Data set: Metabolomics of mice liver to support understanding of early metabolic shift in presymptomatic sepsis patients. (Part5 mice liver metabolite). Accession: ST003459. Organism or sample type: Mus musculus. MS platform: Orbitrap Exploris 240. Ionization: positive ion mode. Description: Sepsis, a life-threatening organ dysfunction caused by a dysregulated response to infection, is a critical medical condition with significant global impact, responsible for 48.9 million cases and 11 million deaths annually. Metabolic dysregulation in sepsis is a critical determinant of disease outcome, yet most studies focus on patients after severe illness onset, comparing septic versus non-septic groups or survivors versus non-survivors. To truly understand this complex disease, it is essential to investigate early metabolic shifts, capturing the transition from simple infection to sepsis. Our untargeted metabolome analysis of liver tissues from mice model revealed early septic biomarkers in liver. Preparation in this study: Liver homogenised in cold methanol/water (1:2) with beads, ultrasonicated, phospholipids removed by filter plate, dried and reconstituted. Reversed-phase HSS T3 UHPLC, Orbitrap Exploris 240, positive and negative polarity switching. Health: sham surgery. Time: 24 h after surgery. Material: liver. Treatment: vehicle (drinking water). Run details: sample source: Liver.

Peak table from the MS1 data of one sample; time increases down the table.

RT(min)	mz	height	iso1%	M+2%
9.42	741.459	2.1e5	68	-
9.42	293.173	2.1e5	-	-
9.42	623.453	1.7e5	76	-
9.42	349.181	1.5e5	-	-
9.43	344.226	3.5e5	-	-
9.43	719.446	3.2e5	59	-
9.43	288.217	2.9e5	-	-
9.43	87.084	2.0e5	-	-
9.43	413.251	1.9e5	-	-
9.44	697.433	4.6e5	71	-
9.44	739.606	2.4e5	-	-
9.44	267.268	2.3e5	-	-
9.44	308.280	1.8e5	-	-
9.44	181.122	9.7e4	-	-
9.45	518.324	3.9e5	-	-
9.45	364.227	2.2e5	-	-
9.45	393.309	2.0e5	-	-
9.45	432.281	1.1e5	-	-
9.46	675.419	6.7e5	77	-
9.46	209.190	1.5e5	-	-
9.46	352.306	1.1e5	-	-
9.47	653.406	8.8e5	63	-
9.47	214.217	1.2e5	-	-
9.50	615.456	2.4e5	73	-
9.50	704.516	1.8e5	-	-
9.50	522.832	1.0e5	-	-
9.51	294.920	6.0e5	-	-
9.51	115.038	1.5e5	-	-
9.51	513.321	1.0e5	-	-
9.52	258.243	9.1e5	16	-
9.52	660.489	1.7e5	-	-
9.52	601.440	1.6e5	-	-
9.52	165.091	1.1e5	-	-
9.52	97.065	9.8e4	-	-
9.52	123.055	9.8e4	-	-
9.52	195.138	9.6e4	-	-
9.52	225.148	9.5e4	-	-
9.53	616.463	2.9e5	-	-
9.53	280.225	2.7e5	-	-
9.54	329.160	7.9e5	18	-
